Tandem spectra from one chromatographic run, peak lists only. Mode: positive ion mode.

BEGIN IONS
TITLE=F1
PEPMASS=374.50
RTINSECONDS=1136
163.0755 100
299.1625 56
199.0738 37
149.0222 23
365.1411 22
347.2573 19
329.2441 17
105.0340 15
355.2927 14
365.2630 12
164.0780 11
369.2162 10
351.1903 10
348.2592 8
317.2415 8
343.1582 8
319.2642 8
341.2620 8
57.0695 8
257.0746 7
364.2517 7
353.2550 7
END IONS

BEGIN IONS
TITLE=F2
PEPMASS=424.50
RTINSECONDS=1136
400.3432 100
399.2432 74
389.2666 73
421.2340 73
401.3442 64
407.2840 64
411.2538 58
400.2552 44
408.2862 39
403.2277 38
227.1984 37
409.2912 37
85.0280 33
417.2993 31
391.2880 31
371.2691 29
383.2878 27
419.3106 27
375.3001 24
415.2773 23
393.2972 23
390.2773 23
END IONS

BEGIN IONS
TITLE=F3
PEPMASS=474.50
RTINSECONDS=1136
341.0187 100
445.1220 98
463.3385 92
445.3337 86
461.3255 83
184.0735 74
429.3332 74
429.0867 72
459.3092 68
401.3107 60
417.3039 57
342.0174 54
471.3195 54
227.1993 53
462.3246 52
451.3454 50
465.3606 50
447.3430 49
443.3134 49
147.0652 48
409.3121 45
446.1253 45
END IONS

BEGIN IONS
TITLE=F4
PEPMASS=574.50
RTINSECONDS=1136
571.3399 100
569.3149 98
559.4689 91
561.3134 81
561.4870 70
572.3467 70
565.3435 62
563.3370 61
570.3278 48
557.4565 46
562.3167 46
564.4256 42
560.4748 38
279.2281 35
555.3556 35
553.3488 34
553.4044 34
227.2017 33
550.6326 31
559.3773 31
569.4360 30
512.4139 29
END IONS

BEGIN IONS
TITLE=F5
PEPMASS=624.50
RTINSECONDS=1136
610.1793 100
611.1765 93
355.0682 79
619.4686 63
615.4381 58
617.4493 51
620.4342 50
616.4343 50
616.1702 39
612.1837 37
605.3351 37
607.3515 35
609.3561 34
610.4042 31
608.3961 30
618.4458 29
227.2018 28
614.4233 27
621.4259 25
221.0845 24
357.0660 23
356.0747 23
END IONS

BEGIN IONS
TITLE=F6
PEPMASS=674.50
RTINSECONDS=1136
227.2022 100
654.4487 96
184.0745 64
664.4680 34
660.4291 30
659.3770 30
637.4207 29
672.4585 29
429.0862 26
657.3658 25
651.4155 23
665.4241 22
663.4595 22
653.4117 21
616.1662 19
655.4330 18
671.3466 17
600.4678 17
638.4316 16
341.0223 16
655.3957 16
671.4364 15
END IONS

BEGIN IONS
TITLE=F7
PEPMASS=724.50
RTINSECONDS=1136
719.4020 100
184.0723 72
227.2003 34
720.4068 33
701.5654 24
721.4019 23
716.4909 17
708.4850 17
703.3958 17
718.5586 15
717.5573 15
709.4482 14
717.4785 13
710.3953 12
703.5616 11
704.4354 11
718.3960 9
720.5593 9
702.3563 7
711.5311 7
228.2044 7
713.3575 7
END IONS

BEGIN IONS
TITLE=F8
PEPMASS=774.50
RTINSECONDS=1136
758.5721 100
759.5784 49
184.0727 47
760.5841 35
763.4262 20
761.5895 13
764.4254 6
185.0746 5
737.4487 5
766.5809 5
762.5883 5
767.5582 4
765.4314 4
758.2250 4
772.5582 3
227.2000 3
752.5101 3
770.5081 3
759.2156 3
766.4354 3
769.4867 3
770.5869 3
END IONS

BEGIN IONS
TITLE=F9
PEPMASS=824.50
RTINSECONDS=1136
807.4450 100
822.5308 85
810.5993 77
808.5842 77
820.5295 66
184.0715 50
808.4490 46
809.5793 46
817.5635 32
821.5341 31
806.5760 29
816.5754 28
811.6014 28
809.4514 27
804.5575 21
227.2015 18
807.5584 17
818.6199 15
811.4899 15
805.5371 14
813.3613 13
814.3748 13
END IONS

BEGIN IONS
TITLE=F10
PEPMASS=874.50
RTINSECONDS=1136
851.4783 100
855.5064 72
852.4807 62
856.5126 48
857.5308 29
872.5776 17
796.5312 16
862.4892 16
858.4786 15
858.5463 15
871.5505 15
853.4874 13
227.2018 13
863.6296 13
863.5025 12
864.5470 11
859.6386 10
867.5551 10
840.4387 10
736.3724 10
657.4570 10
112.8957 10
END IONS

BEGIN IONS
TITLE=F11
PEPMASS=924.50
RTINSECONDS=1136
922.6459 100
901.5529 71
918.5798 58
754.3568 51
907.2473 37
750.3168 34
752.3217 34
919.5959 34
904.4230 33
838.2621 32
810.2963 32
768.3065 29
921.9942 28
588.5036 27
902.5629 26
900.5402 24
586.5082 24
748.3568 24
336.6847 23
909.5778 22
808.2905 21
782.3169 21
END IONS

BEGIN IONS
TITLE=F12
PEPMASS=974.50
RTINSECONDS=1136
960.1586 100
964.6141 83
958.1377 66
956.1321 55
962.6257 53
952.1843 47
968.5452 43
951.1948 42
916.1729 41
959.4706 38
696.3958 36
965.4860 34
964.0561 34
962.4727 34
914.1738 33
902.1887 33
970.2002 32
962.1584 32
963.4554 30
692.3597 29
918.1602 27
900.1687 25
END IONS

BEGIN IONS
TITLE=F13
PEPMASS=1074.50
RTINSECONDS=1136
1066.6379 100
1072.8079 86
1070.8643 67
1067.5894 66
1062.6936 66
1058.5701 66
796.5391 64
924.1937 62
1058.4645 59
1055.4827 59
1056.4811 52
797.5386 45
1070.5183 45
1064.8604 44
1063.6442 44
1061.1862 44
1059.0480 44
1051.6343 44
976.1514 43
546.3274 37
1068.6842 37
1053.6166 37
END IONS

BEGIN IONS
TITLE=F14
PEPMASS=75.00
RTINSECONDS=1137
59.0483 100
69.0429 22
53.0014 15
61.0312 14
60.0467 9
58.8825 7
70.0641 6
55.0546 6
72.0425 5
68.0504 4
58.0623 3
53.0391 3
54.0023 3
60.0808 3
65.0375 3
58.0317 2
57.0329 2
72.0789 2
70.0416 2
END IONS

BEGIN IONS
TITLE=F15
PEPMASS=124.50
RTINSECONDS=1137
118.0876 100
58.0658 62
59.0494 36
65.0378 21
59.0722 17
121.0320 16
73.0672 15
114.0929 14
122.0942 14
72.0817 14
77.0383 13
91.0539 12
119.0880 9
120.0830 8
57.0689 8
107.0751 8
109.0124 8
108.0762 7
93.0581 7
79.0545 7
100.1140 6
121.0787 6
END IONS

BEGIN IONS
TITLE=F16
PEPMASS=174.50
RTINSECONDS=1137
158.1528 100
149.0225 52
135.0439 38
162.1099 29
158.0956 22
117.0562 18
171.1483 16
135.1027 15
102.0909 15
130.0667 14
153.1020 13
133.0645 12
77.0370 12
107.0489 12
150.0235 12
161.0921 11
163.1170 11
91.0526 11
169.0869 11
73.0636 10
65.0380 10
105.0681 10
END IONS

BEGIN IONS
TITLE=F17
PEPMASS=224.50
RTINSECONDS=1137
149.0210 100
205.1580 97
159.0668 41
220.1815 31
207.1635 26
222.1106 25
219.1739 25
121.0281 25
93.0695 22
217.1019 22
214.0909 20
73.0663 19
119.0859 19
135.1171 18
175.1480 17
177.1219 17
155.0712 16
196.1204 16
129.0699 16
212.1526 15
107.0806 15
77.0396 15
END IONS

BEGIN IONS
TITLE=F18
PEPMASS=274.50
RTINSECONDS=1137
149.0222 100
150.0265 10
256.2995 8
205.0844 7
129.0542 4
121.0284 4
57.0698 4
201.0498 4
185.1168 4
161.1002 2
270.2819 2
112.8955 2
81.0695 2
267.1949 2
257.0661 2
270.3120 2
175.1489 2
257.3025 2
259.1909 2
111.0439 2
147.1124 2
251.1987 2
END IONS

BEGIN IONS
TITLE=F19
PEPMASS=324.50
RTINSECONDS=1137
240.2690 100
91.0541 72
163.0756 45
304.2987 41
147.0805 34
58.0652 21
241.2723 20
313.2392 19
305.3044 14
92.0573 13
112.8957 13
105.0335 11
277.2164 11
119.0864 10
312.3261 9
313.3344 9
251.2182 9
319.2727 8
319.2194 8
295.2109 8
212.2371 7
133.0949 7
END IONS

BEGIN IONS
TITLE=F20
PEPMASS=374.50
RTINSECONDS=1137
163.0754 100
299.1663 51
199.0739 36
149.0234 29
347.2603 22
365.1392 19
105.0328 15
355.2881 13
353.2577 13
329.2492 13
351.2000 12
164.0804 11
257.0745 10
147.0760 9
357.2821 9
227.1986 9
199.1461 7
323.2603 7
112.8966 7
327.2384 7
249.1804 7
333.2625 6
END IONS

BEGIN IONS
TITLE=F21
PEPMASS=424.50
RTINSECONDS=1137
400.3430 100
85.0287 100
389.2686 59
401.3419 49
407.2795 47
227.1952 46
421.2279 44
411.2528 38
399.2551 37
353.2516 37
408.2923 33
403.2151 31
223.1689 29
419.3082 29
367.2927 28
417.3194 28
397.2976 27
315.2504 26
391.2865 26
377.3124 25
390.2754 25
410.2942 24
END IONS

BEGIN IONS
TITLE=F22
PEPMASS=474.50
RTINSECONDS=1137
445.1154 100
341.0205 89
401.3073 69
459.3061 68
445.3315 68
463.3370 67
429.0846 66
461.3310 65
184.0730 61
399.2953 60
429.3364 59
457.2959 56
447.3408 54
403.3217 52
227.1989 51
469.3539 50
419.3146 49
446.1196 48
385.3126 46
147.0654 46
417.3013 41
427.3199 38
END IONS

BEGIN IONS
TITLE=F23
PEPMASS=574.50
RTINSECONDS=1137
559.4626 100
569.3208 83
563.3252 69
561.3304 67
571.3358 64
564.4361 60
561.4835 57
562.3283 52
227.2017 45
560.3165 37
565.3420 36
279.2302 36
572.3488 34
566.3712 32
553.3461 31
553.4186 31
545.4965 29
563.4414 29
557.4517 29
555.3436 29
570.3286 28
560.4698 28
END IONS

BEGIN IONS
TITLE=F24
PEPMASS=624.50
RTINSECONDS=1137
610.1848 100
611.1813 61
355.0713 59
615.4387 49
612.1803 46
617.4423 40
605.3528 30
620.4433 29
227.2011 28
619.4802 23
616.4414 22
607.3563 21
609.3224 20
603.4100 19
609.3710 19
610.4236 19
221.0857 18
616.1804 18
606.3516 17
613.1859 16
341.3070 16
611.4005 16
END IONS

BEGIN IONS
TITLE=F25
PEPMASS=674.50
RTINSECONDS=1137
227.2011 100
654.4420 65
184.0740 47
655.4418 44
672.4588 29
659.4025 29
664.4596 28
660.3823 26
429.0877 25
637.4136 25
600.4720 24
657.4272 21
661.3727 20
656.4475 20
355.0694 19
670.4930 17
653.4330 17
665.4678 16
663.4217 16
341.0205 15
651.3696 15
639.4211 14
END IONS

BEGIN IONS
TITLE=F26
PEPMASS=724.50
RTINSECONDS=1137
719.3917 100
184.0736 65
227.2016 37
717.5513 33
720.4029 32
721.4039 22
716.4891 15
709.4191 15
701.5709 14
718.5256 13
703.4037 12
704.4527 12
721.5468 12
708.4856 12
713.4636 12
702.5654 11
720.5369 11
714.4509 10
705.4790 10
703.5685 9
702.3857 9
705.2777 9
END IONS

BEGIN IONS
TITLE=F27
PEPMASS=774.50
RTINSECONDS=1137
758.5669 100
759.5707 52
184.0716 43
760.5781 37
761.5861 17
763.4149 16
770.4988 7
764.4277 6
765.4270 5
737.4520 5
762.5826 5
766.5674 4
738.4473 4
185.0734 3
759.2201 3
771.5007 3
768.5922 3
754.4578 2
758.2103 2
227.2001 2
769.5157 2
767.5814 2
END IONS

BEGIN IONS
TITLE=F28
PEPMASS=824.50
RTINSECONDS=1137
807.4507 100
810.5942 94
822.5350 74
808.5772 64
811.6174 58
808.4507 57
184.0717 53
820.5217 46
821.5345 40
809.5916 33
806.5641 32
816.5630 31
227.1974 27
809.4504 25
813.3628 25
817.5650 22
812.5044 21
800.5615 20
818.5522 18
814.3475 16
802.5358 16
811.4854 15
END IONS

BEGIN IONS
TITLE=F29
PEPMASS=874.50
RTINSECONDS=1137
855.5006 100
851.4676 71
856.5058 62
854.4777 38
852.4905 36
853.4859 27
857.4855 23
227.1997 20
858.5128 17
854.5524 15
796.5286 14
850.5349 14
867.4672 12
861.6153 11
602.4807 11
864.4984 10
865.4172 10
780.5786 10
867.6349 10
872.5115 9
786.4104 9
862.5395 9
END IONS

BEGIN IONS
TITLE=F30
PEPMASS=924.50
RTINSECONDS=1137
922.6287 100
750.3470 53
906.2610 48
918.6007 47
908.5388 44
911.4528 36
901.5406 35
903.5157 35
902.5312 32
900.5615 32
909.2881 31
866.2650 30
472.5715 27
904.5850 26
921.4966 24
922.0231 23
917.3587 23
905.4681 23
910.4681 23
690.3801 23
696.3816 23
694.3577 23
END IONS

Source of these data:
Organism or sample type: Homo sapiens
Mass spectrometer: TripleTOF 5600+
Sample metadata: material: serum; clinical group: NASH without carcinoma; method: SWATH positive mode
Title: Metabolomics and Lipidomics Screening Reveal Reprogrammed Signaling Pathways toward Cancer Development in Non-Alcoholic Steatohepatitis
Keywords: NASH, HCC, Cancer, Metabolomics
